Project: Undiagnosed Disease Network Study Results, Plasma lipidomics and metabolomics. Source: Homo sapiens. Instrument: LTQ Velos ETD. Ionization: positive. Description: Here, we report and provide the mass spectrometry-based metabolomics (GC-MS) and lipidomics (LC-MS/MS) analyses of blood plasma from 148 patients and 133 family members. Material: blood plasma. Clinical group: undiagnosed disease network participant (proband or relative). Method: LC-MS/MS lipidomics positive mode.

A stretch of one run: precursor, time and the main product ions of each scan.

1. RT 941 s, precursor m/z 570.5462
mz,intensity
121.017,41
123.122,64
125.005,44
134.983,96
137.021,58
149.069,77
151.103,39
153.010,43
207.166,48
225.190,426
254.284,188
271.298,81
272.293,999
328.294,128
371.148,46
430.214,54
458.176,40
478.354,93
513.346,50
514.230,289
552.450,52
553.400,87

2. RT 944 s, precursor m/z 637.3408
mz,intensity
229.063,26
281.124,32
285.298,24
297.152,72
311.116,51
315.123,20
319.137,27
337.211,51
353.178,105
367.273,130
375.092,465
385.194,46
417.248,41
431.144,999
581.191,37
619.407,38

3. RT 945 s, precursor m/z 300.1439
mz,intensity
107.074,60
137.053,71
165.045,45
167.108,81
193.157,37
197.971,40
213.200,52
222.276,370
222.915,79
224.217,52
238.294,53
240.209,305
241.187,41
253.302,73
258.194,29
259.205,157
265.196,169
270.193,122
272.267,124
282.220,768
283.161,999
284.036,49

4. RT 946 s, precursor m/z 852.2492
mz,intensity
264.980,51
281.050,62
282.122,48
282.971,999
283.879,36
299.111,47
340.941,39
355.044,240
356.012,128
356.998,183
371.070,58
429.136,69
431.115,70
445.093,37
505.071,58
521.043,78
570.506,363
579.010,80
592.535,428
610.415,64
815.171,56
816.924,609

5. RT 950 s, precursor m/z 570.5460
mz,intensity
120.959,61
123.046,72
134.966,108
137.011,58
148.951,102
153.119,53
207.217,62
225.081,530
254.227,227
271.149,136
272.224,999
328.357,147
371.233,132
425.399,50
430.137,55
431.086,52
478.323,331
496.398,193
514.312,123
552.334,154
553.385,314
570.542,221

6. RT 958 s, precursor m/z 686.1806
mz,intensity
149.045,24
207.032,63
223.064,603
225.043,202
266.999,83
281.051,509
285.010,168
297.082,62
299.062,403
341.018,115
355.070,999
359.029,104
371.100,49
429.089,166
668.437,38

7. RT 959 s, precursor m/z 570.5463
mz,intensity
121.027,36
123.027,55
124.998,21
134.984,99
137.074,39
149.078,56
151.074,42
153.031,31
158.132,36
163.134,33
172.135,30
207.173,45
225.122,442
254.247,209
271.300,76
272.272,999
328.326,136
478.293,23
496.497,123
514.459,33
552.417,27
553.446,62

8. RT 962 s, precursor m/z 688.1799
mz,intensity
184.073,748
207.032,82
223.064,744
224.065,189
225.054,271
227.039,94
281.051,606
282.052,200
283.048,365
285.009,199
287.005,113
299.061,443
300.063,160
301.059,294
343.015,92
355.069,803
356.070,466
357.067,999
361.028,82
429.089,111
430.089,91
431.086,215

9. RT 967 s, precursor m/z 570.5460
mz,intensity
121.035,43
123.050,53
125.044,29
135.082,77
137.055,69
149.114,82
153.117,31
163.158,39
165.180,25
172.185,27
207.132,69
209.156,21
225.174,466
254.295,185
272.295,999
328.332,129
496.461,174
514.573,28

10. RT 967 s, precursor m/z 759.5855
mz,intensity
281.282,170
283.109,95
299.032,124
317.364,137
341.217,109
370.288,102
442.172,116
477.474,113
502.523,139
570.054,181
570.665,285
587.381,151
617.906,99
629.450,160
697.826,96
699.585,524
700.566,432
701.546,329
715.447,146
741.536,999
742.766,119
747.920,111

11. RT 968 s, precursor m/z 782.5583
mz,intensity
183.996,999
185.000,196
186.023,58
697.471,195
725.487,53
726.504,28
763.500,23
764.498,27

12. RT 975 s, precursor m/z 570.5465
mz,intensity
121.015,38
123.157,51
135.084,112
136.163,29
137.075,50
149.115,58
151.064,43
163.194,45
172.153,26
207.193,32
225.187,447
254.278,230
271.329,80
272.290,999
328.330,160
371.212,28
478.407,26
496.464,168
514.704,31
552.528,25
553.482,79
570.541,182

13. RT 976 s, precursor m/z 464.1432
mz,intensity
114.927,64
149.045,195
194.881,70
206.173,60
225.045,63
263.996,76
288.321,76
294.205,62
322.995,61
341.019,118
342.019,146
343.015,999
359.031,128
360.033,129
361.027,751
398.010,74
419.095,68
430.284,60
431.084,132

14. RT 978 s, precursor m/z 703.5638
mz,intensity
183.998,999
184.972,312
185.983,113
684.496,61
685.508,130

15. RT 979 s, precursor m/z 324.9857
mz,intensity
109.071,75
127.076,95
137.139,102
139.005,110
151.048,152
163.089,159
171.048,80
180.093,92
183.104,76
192.993,201
197.917,75
209.098,160
213.148,81
221.057,100
264.167,190
265.083,142
267.205,338
279.268,224
289.225,150
306.261,317
307.255,999
308.255,237

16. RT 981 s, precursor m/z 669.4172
mz,intensity
271.321,150
293.715,150
306.309,148
326.844,138
499.240,957
503.373,144
503.830,170
555.303,999
611.369,276

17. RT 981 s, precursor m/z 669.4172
mz,intensity
267.187,34
375.046,36
411.262,30
479.507,46
498.879,44
500.569,51
521.674,40
525.488,30
537.433,64
539.398,87
544.369,147
545.423,216
555.236,52
579.321,43
593.793,42
609.112,42
611.352,999
625.392,36
651.332,97
652.427,94
653.539,44
655.942,59

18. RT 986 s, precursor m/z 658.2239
mz,intensity
163.061,68
237.080,999
238.080,303
239.076,422
311.098,57
312.099,24
313.096,46

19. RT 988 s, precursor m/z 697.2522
mz,intensity
181.041,56
262.202,152
401.153,38
497.293,45
514.584,48
516.455,648
517.393,451
518.420,113
519.541,77
529.184,40
533.546,46
534.458,329
535.463,406
599.599,39
635.808,47
637.378,194
638.438,999
639.489,62
649.598,39
659.482,65
679.538,120
680.418,133

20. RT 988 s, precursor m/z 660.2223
mz,intensity
163.060,62
165.057,44
237.079,866
238.080,504
239.076,999
240.077,222
241.073,132
311.098,27
312.098,27
313.095,72
314.097,28
315.093,22

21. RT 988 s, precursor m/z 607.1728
mz,intensity
133.050,22
147.066,39
149.045,203
163.061,999
167.056,26
181.071,217
207.032,55
221.085,100
223.028,26
225.043,195
237.080,603
239.095,37
241.038,43
281.051,307
297.046,43
299.062,232
311.098,253
341.018,64
355.070,39
359.029,48
385.117,48
415.038,31

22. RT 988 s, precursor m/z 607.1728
mz,intensity
132.963,67
148.971,57
162.974,851
180.984,70
206.983,52
223.006,38
237.032,999
280.989,65
311.049,913
355.036,44
385.043,746
429.085,41
503.115,47
551.399,37

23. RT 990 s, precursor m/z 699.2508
mz,intensity
184.072,123
281.258,107
326.990,54
369.192,144
466.047,46
504.497,255
518.420,98
521.555,38
536.546,389
581.316,123
598.558,31
601.961,106
612.366,148
637.985,141
639.738,999
640.558,380
641.539,191
654.546,86

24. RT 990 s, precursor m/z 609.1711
mz,intensity
149.045,223
151.041,51
163.060,999
164.060,121
165.057,222
181.071,224
221.084,81
225.043,142
227.039,54
237.079,426
238.080,124
239.076,176
281.051,181
282.052,80
283.048,138
299.062,127
300.062,63
301.060,101
311.098,133
312.098,50
313.095,102
343.016,49

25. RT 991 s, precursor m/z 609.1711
mz,intensity
132.917,72
162.957,999
163.984,185
164.962,317
180.936,82
206.895,62
208.980,56
224.927,105
237.025,951
238.084,377
239.000,500
281.012,87
283.060,74
311.024,635
312.024,347
313.008,617
357.141,57
385.059,271
386.095,207
387.103,728
431.108,80
591.399,48

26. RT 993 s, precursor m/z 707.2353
mz,intensity
136.969,56
184.048,58
184.073,999
185.077,275
186.078,126
251.278,73
310.125,58
353.162,53
418.344,59
493.252,109
524.502,401
539.257,144
549.309,233
595.309,113
605.375,217
608.121,57
648.495,356
700.021,67

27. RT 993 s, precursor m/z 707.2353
mz,intensity
184.095,168
185.108,39
186.142,63
323.244,54
385.209,32
451.321,40
477.293,33
524.231,50
577.207,72
595.369,159
615.458,37
633.425,39
646.870,135
648.432,979
649.420,106
651.341,529
661.429,999
671.549,35
674.438,32
688.685,114
689.594,283
690.622,31

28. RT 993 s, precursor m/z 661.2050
mz,intensity
113.873,28
147.877,30
161.909,31
163.060,41
165.056,70
237.079,481
238.080,372
238.806,29
239.076,999
240.077,425
241.072,317
242.073,48
313.095,54
339.354,29
624.328,29

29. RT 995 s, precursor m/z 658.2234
mz,intensity
163.060,61
237.079,999
238.080,292
239.076,413
311.098,44
312.099,25
313.096,35

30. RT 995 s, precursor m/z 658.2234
mz,intensity
237.041,115
238.020,39
239.176,64
311.228,24
313.151,25
608.414,147
609.140,999
